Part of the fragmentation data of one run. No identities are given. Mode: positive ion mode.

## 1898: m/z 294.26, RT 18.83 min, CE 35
250.08 <10>
249.05 <100>
173.12 <2>

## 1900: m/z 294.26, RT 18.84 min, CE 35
250.10 <11>
249.06 <100>
172.96 <2>

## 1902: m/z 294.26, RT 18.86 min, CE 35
250.09 <10>
249.05 <100>
173.06 <2>

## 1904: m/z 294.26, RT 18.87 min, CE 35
250.14 <8>
249.03 <100>

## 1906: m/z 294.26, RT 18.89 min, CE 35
250.07 <9>
249.01 <100>
172.99 <2>

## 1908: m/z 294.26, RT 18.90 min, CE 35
250.03 <9>
248.99 <100>
172.94 <2>

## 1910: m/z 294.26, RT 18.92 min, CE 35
250.19 <9>
249.05 <100>
173.10 <2>

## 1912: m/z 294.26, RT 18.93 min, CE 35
250.08 <9>
248.99 <100>
173.08 <3>

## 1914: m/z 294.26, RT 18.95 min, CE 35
250.04 <11>
249.04 <100>
173.12 <3>

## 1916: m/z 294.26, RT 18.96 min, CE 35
250.07 <10>
249.05 <100>
172.98 <2>

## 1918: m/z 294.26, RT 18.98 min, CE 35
250.01 <11>
249.03 <100>
173.04 <3>

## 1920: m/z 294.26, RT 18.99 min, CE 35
250.15 <8>
249.05 <100>
173.03 <3>

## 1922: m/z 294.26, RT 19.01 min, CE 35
250.06 <9>
249.08 <100>
173.07 <2>

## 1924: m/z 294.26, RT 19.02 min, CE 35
250.08 <10>
249.05 <100>

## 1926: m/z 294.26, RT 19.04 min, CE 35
250.12 <9>
249.07 <100>
173.08 <2>

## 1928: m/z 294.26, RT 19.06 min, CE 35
250.11 <9>
249.06 <100>
173.07 <2>

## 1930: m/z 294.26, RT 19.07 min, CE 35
250.09 <11>
249.04 <100>

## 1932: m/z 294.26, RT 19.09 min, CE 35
250.13 <11>
249.08 <100>

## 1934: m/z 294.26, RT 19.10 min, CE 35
250.07 <11>
249.09 <100>
172.97 <2>

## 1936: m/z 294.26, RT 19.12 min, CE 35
250.02 <12>
249.02 <100>

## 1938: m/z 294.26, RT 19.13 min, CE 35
250.09 <9>
249.06 <100>
172.99 <2>

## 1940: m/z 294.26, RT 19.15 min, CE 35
250.05 <10>
249.06 <100>
173.05 <2>

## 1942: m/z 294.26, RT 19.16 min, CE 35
249.99 <10>
249.01 <100>
173.15 <3>

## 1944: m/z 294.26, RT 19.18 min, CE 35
250.07 <11>
249.04 <100>
172.97 <2>

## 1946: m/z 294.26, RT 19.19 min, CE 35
250.21 <10>
249.08 <100>
173.01 <2>

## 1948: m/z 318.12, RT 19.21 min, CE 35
300.60 <78>
180.15 <7>
139.05 <100>

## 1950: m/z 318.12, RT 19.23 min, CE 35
300.66 <71>
300.05 <8>
180.01 <6>
138.99 <100>

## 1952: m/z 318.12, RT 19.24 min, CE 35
300.72 <66>
300.07 <12>
180.16 <7>
139.03 <100>

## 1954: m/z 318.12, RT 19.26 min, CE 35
300.71 <77>
299.86 <9>
180.00 <8>
139.03 <100>

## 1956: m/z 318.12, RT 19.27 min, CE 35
300.72 <66>
300.04 <12>
180.12 <7>
139.05 <100>
121.01 <2>

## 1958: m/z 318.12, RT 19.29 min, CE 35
300.63 <76>
180.00 <6>
139.01 <100>
121.09 <2>

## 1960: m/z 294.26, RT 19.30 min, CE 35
250.12 <7>
249.08 <100>
172.99 <2>

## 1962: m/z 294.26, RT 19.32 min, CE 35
250.09 <8>
249.05 <100>
173.08 <2>

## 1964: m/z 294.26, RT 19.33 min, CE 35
250.00 <12>
249.01 <100>
173.11 <2>

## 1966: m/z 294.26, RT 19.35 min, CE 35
250.07 <10>
249.05 <100>
173.02 <3>

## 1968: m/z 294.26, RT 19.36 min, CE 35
250.04 <9>
249.05 <100>
172.97 <3>

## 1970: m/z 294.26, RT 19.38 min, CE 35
250.06 <12>
249.07 <100>
173.02 <3>

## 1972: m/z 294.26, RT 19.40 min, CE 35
250.13 <11>
249.05 <100>

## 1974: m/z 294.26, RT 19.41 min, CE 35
250.12 <7>
249.04 <100>
173.17 <2>

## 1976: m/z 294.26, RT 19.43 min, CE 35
250.06 <11>
249.04 <100>
173.07 <2>

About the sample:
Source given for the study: Arabidopsis thaliana
Mass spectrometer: LTQ-FT (Thermo Fisher Scientific)
This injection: tissue: culture cell; ecotype: T87; organism: Arabidopsis thaliana
Study: Arabidopsis thaliana T87 culture cell metabolite analysis
Repository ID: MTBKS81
